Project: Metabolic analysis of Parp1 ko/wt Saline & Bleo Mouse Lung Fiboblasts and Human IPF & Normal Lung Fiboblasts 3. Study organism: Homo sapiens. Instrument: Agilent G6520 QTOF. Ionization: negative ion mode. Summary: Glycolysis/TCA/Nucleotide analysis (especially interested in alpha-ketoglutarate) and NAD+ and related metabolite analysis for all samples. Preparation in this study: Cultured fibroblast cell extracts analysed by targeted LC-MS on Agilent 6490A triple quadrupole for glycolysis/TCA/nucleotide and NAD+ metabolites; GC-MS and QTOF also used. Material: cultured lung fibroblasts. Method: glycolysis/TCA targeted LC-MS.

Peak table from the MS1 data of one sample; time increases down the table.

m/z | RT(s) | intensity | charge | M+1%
171.137 | 1477 | 7.9e2 | - | -
440.868 | 1478 | 6.5e2 | - | -
311.909 | 1479 | 7.8e2 | - | -
208.071 | 1479 | 7.3e2 | - | -
214.914 | 1479 | 7.1e2 | - | -
134.894 | 1479 | 6.4e2 | - | -
128.034 | 1480 | 1.3e3 | - | -
156.986 | 1480 | 6.9e2 | - | -
246.888 | 1481 | 6.1e2 | - | -
259.920 | 1482 | 1.0e3 | - | -
337.899 | 1482 | 8.0e2 | - | -
958.233 | 1482 | 5.8e2 | - | -
248.973 | 1484 | 8.9e2 | - | -
116.968 | 1486 | 9.4e2 | - | -
176.981 | 1487 | 6.1e2 | - | -
212.928 | 1487 | 5.9e2 | - | -
156.946 | 1488 | 1.2e3 | - | -
276.931 | 1488 | 9.2e2 | - | -
194.937 | 1489 | 6.2e2 | - | -
257.923 | 1490 | 1.6e3 | - | -
329.920 | 1490 | 7.5e2 | - | -
211.931 | 1490 | 6.5e2 | - | -
305.024 | 1490 | 6.0e2 | - | -
989.008 | 1490 | 5.7e2 | - | -
249.039 | 1491 | 1.2e3 | - | -
193.051 | 1493 | 8.8e2 | - | -
364.888 | 1493 | 7.3e2 | - | -
233.922 | 1494 | 1.3e3 | - | -
209.068 | 1494 | 5.8e2 | - | -
310.899 | 1496 | 8.3e2 | - | -
171.137 | 1496 | 6.4e2 | - | -
234.922 | 1497 | 1.2e3 | - | -
248.970 | 1498 | 9.8e2 | - | -
176.982 | 1498 | 6.2e2 | - | -
440.874 | 1498 | 5.7e2 | - | -
306.075 | 1499 | 1.1e3 | - | -
329.917 | 1499 | 6.4e2 | - | -
581.952 | 1500 | 7.4e2 | - | -
310.903 | 1500 | 6.2e2 | - | -
287.907 | 1501 | 7.0e2 | - | -
311.908 | 1502 | 9.6e2 | - | -
214.914 | 1502 | 6.4e2 | - | -
272.883 | 1503 | 6.0e2 | - | -
176.043 | 1504 | 1.3e3 | - | -
335.900 | 1504 | 8.6e2 | - | -
191.021 | 1504 | 8.5e2 | - | -
440.870 | 1505 | 8.2e2 | - | -
246.887 | 1505 | 6.4e2 | - | -
209.934 | 1506 | 1.2e3 | - | -
233.926 | 1506 | 1.0e3 | - | -
208.074 | 1506 | 7.1e2 | - | -
156.944 | 1507 | 1.2e3 | - | -
208.068 | 1507 | 7.9e2 | - | -
292.891 | 1509 | 1.3e3 | - | -
233.922 | 1509 | 1.0e3 | - | -
248.974 | 1509 | 6.9e2 | - | -
1080.008 | 1510 | 8.1e2 | - | -
314.906 | 1512 | 1.3e3 | - | -
329.920 | 1512 | 7.2e2 | - | -
1008.006 | 1512 | 6.8e2 | - | -
260.919 | 1513 | 7.1e2 | - | -
193.052 | 1515 | 1.2e3 | - | -
263.055 | 1515 | 7.9e2 | - | -
380.904 | 1515 | 6.1e2 | - | -
325.016 | 1516 | 7.3e2 | - | -
194.906 | 1518 | 9.2e2 | - | -
171.136 | 1518 | 7.2e2 | - | -
176.984 | 1518 | 6.6e2 | - | -
335.904 | 1519 | 7.0e2 | - | -
1007.987 | 1519 | 5.7e2 | - | -
1034.991 | 1520 | 7.6e2 | - | -
119.135 | 1521 | 1.1e3 | - | -
248.970 | 1521 | 7.1e2 | - | -
1008.000 | 1523 | 6.0e2 | - | -
310.899 | 1524 | 6.4e2 | - | -
152.935 | 1525 | 7.2e2 | - | -
285.099 | 1526 | 1.4e3 | - | -
978.975 | 1526 | 7.7e2 | - | -
263.048 | 1527 | 6.0e2 | - | -
1063.020 | 1528 | 8.5e2 | - | -
1010.022 | 1528 | 7.5e2 | - | -
305.022 | 1528 | 5.8e2 | - | -
259.920 | 1529 | 1.1e3 | - | -
299.005 | 1529 | 6.6e2 | - | -
983.995 | 1530 | 1.1e3 | - | -
856.980 | 1530 | 7.7e2 | - | -
581.955 | 1530 | 7.6e2 | - | -
958.234 | 1530 | 6.9e2 | - | -
1177.228 | 1530 | 5.6e2 | - | -
171.102 | 1531 | 6.6e2 | - | -
338.897 | 1531 | 6.0e2 | - | -
257.819 | 1532 | 6.1e2 | - | -
396.864 | 1533 | 7.0e2 | - | -
119.136 | 1535 | 1.0e3 | - | -
487.284 | 1535 | 6.3e2 | - | -
176.047 | 1536 | 1.0e3 | - | -
248.973 | 1536 | 6.9e2 | - | -
152.938 | 1536 | 5.9e2 | - | -
281.246 | 1536 | 5.8e2 | - | -
214.914 | 1537 | 6.0e2 | - | -
143.108 | 1537 | 5.9e2 | - | -
325.016 | 1538 | 6.2e2 | - | -
191.021 | 1539 | 9.9e2 | - | -
208.073 | 1539 | 8.0e2 | - | -
287.911 | 1539 | 6.4e2 | - | -
249.034 | 1540 | 1.4e3 | - | -
256.236 | 1540 | 1.1e3 | - | -
313.906 | 1541 | 8.3e2 | - | -
134.896 | 1541 | 6.4e2 | - | -
173.077 | 1541 | 5.9e2 | - | -
255.820 | 1542 | 5.9e2 | - | -
234.920 | 1543 | 1.1e3 | - | -
116.972 | 1543 | 9.4e2 | - | -
306.074 | 1544 | 9.7e2 | - | -
325.010 | 1544 | 6.0e2 | - | -
856.975 | 1545 | 7.3e2 | - | -
156.942 | 1545 | 7.1e2 | - | -
143.106 | 1547 | 7.3e2 | - | -
192.958 | 1548 | 6.1e2 | - | -
176.043 | 1550 | 1.1e3 | - | -
248.970 | 1550 | 6.9e2 | - | -
984.005 | 1551 | 1.4e3 | - | -
208.072 | 1551 | 7.9e2 | - | -
329.919 | 1551 | 6.3e2 | - | -
305.023 | 1551 | 6.1e2 | - | -
261.057 | 1552 | 1.5e3 | - | -
285.100 | 1552 | 1.3e3 | - | -
335.899 | 1552 | 7.8e2 | - | -
156.945 | 1553 | 1.4e3 | - | -
260.922 | 1554 | 8.3e2 | - | -
337.895 | 1554 | 7.5e2 | - | -
284.266 | 1554 | 6.7e2 | - | -
209.934 | 1555 | 1.2e3 | - | -
1176.234 | 1556 | 1.3e3 | - | -
233.923 | 1556 | 1.2e3 | - | -
116.968 | 1556 | 1.2e3 | - | -
94.980 | 1556 | 6.1e2 | - | -
186.972 | 1557 | 6.5e2 | - | -
256.233 | 1558 | 9.3e2 | - | -
208.068 | 1558 | 8.7e2 | - | -
1177.238 | 1559 | 5.9e2 | - | -
272.879 | 1559 | 5.7e2 | - | -
177.038 | 1561 | 5.6e2 | - | -
191.018 | 1562 | 1.1e3 | - | -
281.244 | 1562 | 6.0e2 | - | -
581.957 | 1562 | 5.6e2 | - | -
605.997 | 1563 | 1.4e3 | - | -
176.046 | 1563 | 1.0e3 | - | -
299.003 | 1563 | 6.5e2 | - | -
248.043 | 1563 | 6.1e2 | - | -
332.915 | 1564 | 1.3e3 | - | -
157.121 | 1564 | 9.4e2 | - | -
134.893 | 1564 | 8.9e2 | - | -
331.918 | 1564 | 7.6e2 | - | -
287.908 | 1564 | 6.7e2 | - | -
285.044 | 1565 | 5.8e2 | - | -
234.920 | 1567 | 1.1e3 | - | -
276.931 | 1567 | 8.4e2 | - | -
176.983 | 1568 | 6.3e2 | - | -
194.905 | 1569 | 9.8e2 | - | -
311.909 | 1569 | 8.6e2 | - | -
260.918 | 1569 | 7.1e2 | - | -
248.040 | 1569 | 6.1e2 | - | -
287.912 | 1570 | 7.4e2 | - | -
1007.996 | 1570 | 6.7e2 | - | -
194.908 | 1572 | 9.2e2 | - | -
143.107 | 1573 | 5.8e2 | - | -
261.055 | 1574 | 1.6e3 | - | -
329.920 | 1574 | 6.8e2 | - | -
234.923 | 1575 | 1.2e3 | - | -
208.070 | 1575 | 9.0e2 | - | -
338.895 | 1575 | 7.4e2 | - | -
171.136 | 1575 | 6.8e2 | - | -
255.821 | 1576 | 6.9e2 | - | -
227.198 | 1577 | 6.3e2 | - | -
313.908 | 1577 | 6.1e2 | - | -
248.042 | 1578 | 6.8e2 | - | -
1010.023 | 1580 | 7.8e2 | - | -
581.959 | 1580 | 6.0e2 | - | -
212.928 | 1580 | 5.8e2 | - | -
176.042 | 1583 | 1.1e3 | - | -
329.921 | 1583 | 6.5e2 | - | -
325.017 | 1583 | 6.0e2 | - | -
285.096 | 1584 | 1.2e3 | - | -
259.920 | 1584 | 9.9e2 | - | -
156.947 | 1586 | 9.2e2 | - | -
292.889 | 1587 | 1.4e3 | - | -
119.135 | 1587 | 1.1e3 | - | -
263.056 | 1589 | 7.3e2 | - | -
174.055 | 1589 | 5.8e2 | - | -
331.916 | 1590 | 5.7e2 | - | -
284.269 | 1590 | 5.7e2 | - | -
234.924 | 1591 | 1.0e3 | - | -
192.959 | 1591 | 6.9e2 | - | -
194.907 | 1591 | 6.4e2 | - | -
248.047 | 1592 | 6.9e2 | - | -
882.022 | 1593 | 6.0e2 | - | -
310.900 | 1594 | 8.8e2 | - | -
959.986 | 1595 | 1.6e3 | - | -
230.915 | 1596 | 5.7e2 | - | -
285.100 | 1597 | 1.4e3 | - | -
176.045 | 1598 | 1.5e3 | - | -
219.846 | 1598 | 5.6e2 | - | -
223.020 | 1599 | 7.3e2 | - | -
310.902 | 1600 | 7.6e2 | - | -
235.179 | 1600 | 5.6e2 | - | -
128.035 | 1601 | 1.3e3 | - | -
292.891 | 1602 | 1.4e3 | - | -
197.806 | 1602 | 1.0e3 | - | -
978.973 | 1602 | 7.2e2 | - | -
219.843 | 1602 | 5.6e2 | - | -
171.138 | 1603 | 6.5e2 | - | -
1034.996 | 1604 | 8.2e2 | - | -
171.099 | 1605 | 6.8e2 | - | -
234.921 | 1606 | 8.7e2 | - | -
1177.237 | 1606 | 5.7e2 | - | -
257.818 | 1607 | 7.9e2 | - | -
285.044 | 1607 | 7.6e2 | - | -
984.002 | 1608 | 1.0e3 | - | -
1008.003 | 1608 | 6.5e2 | - | -
156.945 | 1611 | 1.2e3 | - | -
343.072 | 1612 | 1.4e3 | - | -
195.808 | 1612 | 7.8e2 | - | -
119.135 | 1613 | 1.2e3 | - | -
605.992 | 1613 | 1.1e3 | - | -
208.071 | 1613 | 1.0e3 | - | -
255.822 | 1613 | 9.2e2 | - | -
209.935 | 1613 | 8.8e2 | - | -
209.065 | 1613 | 6.1e2 | - | -
607.373 | 1613 | 5.9e2 | - | -
176.043 | 1614 | 1.2e3 | - | -
1177.252 | 1614 | 6.7e2 | - | -
257.820 | 1617 | 7.7e2 | - | -
248.045 | 1617 | 7.7e2 | - | -
234.923 | 1617 | 7.2e2 | - | -
117.000 | 1618 | 5.7e2 | - | -
285.047 | 1619 | 8.8e2 | - | -
121.030 | 1619 | 7.6e2 | - | -
661.371 | 1620 | 7.8e2 | - | -
1063.009 | 1620 | 7.0e2 | - | -
195.810 | 1620 | 6.9e2 | - | -
299.000 | 1620 | 6.7e2 | - | -
988.659 | 1620 | 6.5e2 | - | -
219.847 | 1620 | 6.0e2 | - | -
958.241 | 1621 | 8.3e2 | - | -
513.299 | 1621 | 8.2e2 | - | -
663.349 | 1621 | 7.1e2 | - | -
489.279 | 1622 | 8.6e2 | - | -
470.253 | 1623 | 9.2e2 | - | -
265.146 | 1624 | 1.0e3 | - | -
192.067 | 1624 | 7.3e2 | - | -
525.662 | 1624 | 7.2e2 | - | -
174.059 | 1624 | 6.8e2 | - | -
967.995 | 1625 | 1.5e3 | - | -
116.968 | 1625 | 1.2e3 | - | -
121.033 | 1625 | 7.8e2 | - | -
279.231 | 1625 | 7.1e2 | - | -
297.242 | 1625 | 5.9e2 | - | -
233.922 | 1626 | 7.0e2 | - | -
635.355 | 1626 | 7.0e2 | - | -
209.938 | 1626 | 6.3e2 | - | -
444.239 | 1626 | 6.2e2 | - | -
253.214 | 1627 | 9.5e2 | - | -
197.807 | 1627 | 8.1e2 | - | -
309.174 | 1627 | 7.9e2 | - | -
186.972 | 1627 | 6.6e2 | - | -
271.084 | 1627 | 6.5e2 | - | -
909.049 | 1627 | 6.2e2 | - | -
223.020 | 1627 | 6.0e2 | - | -
227.201 | 1628 | 1.3e3 | - | -
503.273 | 1628 | 7.5e2 | - | -
177.039 | 1629 | 7.8e2 | - | -
433.293 | 1630 | 1.0e3 | - | -
1063.020 | 1630 | 7.5e2 | - | -
488.287 | 1630 | 5.8e2 | - | -
284.266 | 1631 | 1.1e3 | - | -
351.219 | 1631 | 1.1e3 | - | -
982.276 | 1631 | 9.7e2 | - | -
581.952 | 1631 | 6.4e2 | - | -
515.283 | 1632 | 6.5e2 | - | -
581.362 | 1632 | 5.8e2 | - | -
463.279 | 1633 | 9.0e2 | - | -
437.263 | 1633 | 7.4e2 | - | -
1010.027 | 1633 | 7.2e2 | - | -
176.986 | 1633 | 6.1e2 | - | -
130.087 | 1634 | 6.3e2 | - | -
269.245 | 1634 | 6.1e2 | - | -
325.182 | 1635 | 9.6e2 | - | -
513.295 | 1635 | 9.0e2 | - | -
121.034 | 1635 | 5.9e2 | - | -
325.015 | 1636 | 6.4e2 | - | -
444.234 | 1636 | 5.9e2 | - | -
271.153 | 1637 | 7.3e2 | - | -
258.920 | 1638 | 1.2e3 | - | -
174.986 | 1638 | 8.1e2 | - | -
339.031 | 1638 | 7.2e2 | - | -
250.981 | 1639 | 6.9e2 | - | -
663.347 | 1639 | 6.3e2 | - | -
312.907 | 1641 | 7.3e2 | - | -
796.018 | 1642 | 5.9e2 | - | -
1063.020 | 1643 | 7.6e2 | - | -
121.029 | 1644 | 8.1e2 | - | -
136.892 | 1644 | 8.0e2 | - | -
279.232 | 1644 | 7.2e2 | - | -
345.091 | 1644 | 5.9e2 | - | -
309.171 | 1645 | 7.2e2 | - | -
288.911 | 1646 | 1.1e3 | - | -
219.844 | 1646 | 7.6e2 | - | -
1008.001 | 1646 | 6.4e2 | - | -
309.177 | 1646 | 6.2e2 | - | -
209.933 | 1647 | 9.5e2 | - | -
234.925 | 1647 | 6.6e2 | - | -
423.093 | 1648 | 6.1e2 | - | -
255.820 | 1649 | 1.0e3 | - | -
330.915 | 1649 | 1.1e3 | - | -
208.072 | 1649 | 1.1e3 | - | -
380.988 | 1649 | 6.5e2 | - | -
387.018 | 1649 | 5.6e2 | - | -
171.137 | 1650 | 1.1e3 | - | -
299.003 | 1650 | 1.0e3 | - | -
274.053 | 1651 | 9.2e2 | - | -
1008.013 | 1651 | 7.1e2 | - | -
882.020 | 1651 | 6.8e2 | - | -
174.955 | 1652 | 1.4e3 | - | -
336.898 | 1653 | 6.4e2 | - | -
116.972 | 1654 | 1.1e3 | - | -
339.028 | 1654 | 8.4e2 | - | -
257.819 | 1654 | 7.6e2 | - | -
292.890 | 1654 | 7.6e2 | - | -
219.846 | 1654 | 6.0e2 | - | -
255.821 | 1656 | 8.9e2 | - | -
1007.995 | 1656 | 6.3e2 | - | -
345.087 | 1656 | 6.3e2 | - | -
112.985 | 1656 | 6.1e2 | - | -
199.169 | 1657 | 8.3e2 | - | -
142.018 | 1657 | 6.2e2 | - | -
156.945 | 1658 | 6.6e2 | - | -
325.020 | 1659 | 8.2e2 | - | -
305.022 | 1659 | 7.6e2 | - | -
194.906 | 1660 | 1.3e3 | - | -
982.435 | 1660 | 5.6e2 | - | -
136.890 | 1661 | 7.8e2 | - | -
271.085 | 1661 | 6.4e2 | - | -
489.268 | 1661 | 6.1e2 | - | -
208.070 | 1662 | 1.1e3 | - | -
248.042 | 1662 | 1.1e3 | - | -
263.048 | 1662 | 8.6e2 | - | -
234.921 | 1662 | 8.3e2 | - | -
121.034 | 1665 | 8.5e2 | - | -
983.992 | 1668 | 1.4e3 | - | -
882.022 | 1668 | 5.7e2 | - | -
171.102 | 1669 | 9.6e2 | - | -
312.904 | 1669 | 8.5e2 | - | -
305.018 | 1669 | 7.1e2 | - | -
1080.009 | 1669 | 6.7e2 | - | -
470.252 | 1669 | 6.6e2 | - | -
709.932 | 1669 | 5.7e2 | - | -
960.996 | 1669 | 5.6e2 | - | -
253.217 | 1670 | 1.2e3 | - | -
339.027 | 1670 | 7.2e2 | - | -
177.037 | 1670 | 5.6e2 | - | -
209.068 | 1671 | 8.1e2 | - | -
249.161 | 1671 | 6.9e2 | - | -
780.026 | 1672 | 1.4e3 | - | -
288.908 | 1672 | 1.2e3 | - | -
171.139 | 1672 | 1.0e3 | - | -
271.156 | 1672 | 9.0e2 | - | -
274.053 | 1673 | 8.7e2 | - | -
257.920 | 1673 | 6.8e2 | - | -
269.246 | 1674 | 6.5e2 | - | -
423.088 | 1676 | 6.3e2 | - | -
312.907 | 1677 | 1.1e3 | - | -
155.947 | 1677 | 7.3e2 | - | -
281.247 | 1679 | 1.2e3 | - | -
305.016 | 1679 | 8.3e2 | - | -
236.174 | 1679 | 6.2e2 | - | -
1046.004 | 1679 | 6.2e2 | - | -
284.267 | 1680 | 1.2e3 | - | -
274.050 | 1680 | 8.7e2 | - | -
195.033 | 1680 | 5.9e2 | - | -
183.004 | 1680 | 5.9e2 | - | -
325.017 | 1681 | 1.0e3 | - | -
250.979 | 1681 | 7.0e2 | - | -
330.919 | 1682 | 9.0e2 | - | -
209.067 | 1682 | 6.1e2 | - | -
155.944 | 1682 | 5.6e2 | - | -
263.053 | 1683 | 1.1e3 | - | -
176.985 | 1683 | 7.0e2 | - | -
257.236 | 1684 | 6.2e2 | - | -
227.200 | 1685 | 1.4e3 | - | -
208.072 | 1685 | 1.1e3 | - | -
259.920 | 1685 | 6.2e2 | - | -
257.924 | 1685 | 6.1e2 | - | -
136.893 | 1686 | 6.6e2 | - | -
487.284 | 1687 | 8.0e2 | - | -
417.068 | 1687 | 6.9e2 | - | -
470.256 | 1688 | 6.9e2 | - | -
271.154 | 1689 | 8.5e2 | - | -
194.905 | 1690 | 1.5e3 | - | -
223.021 | 1690 | 7.0e2 | - | -
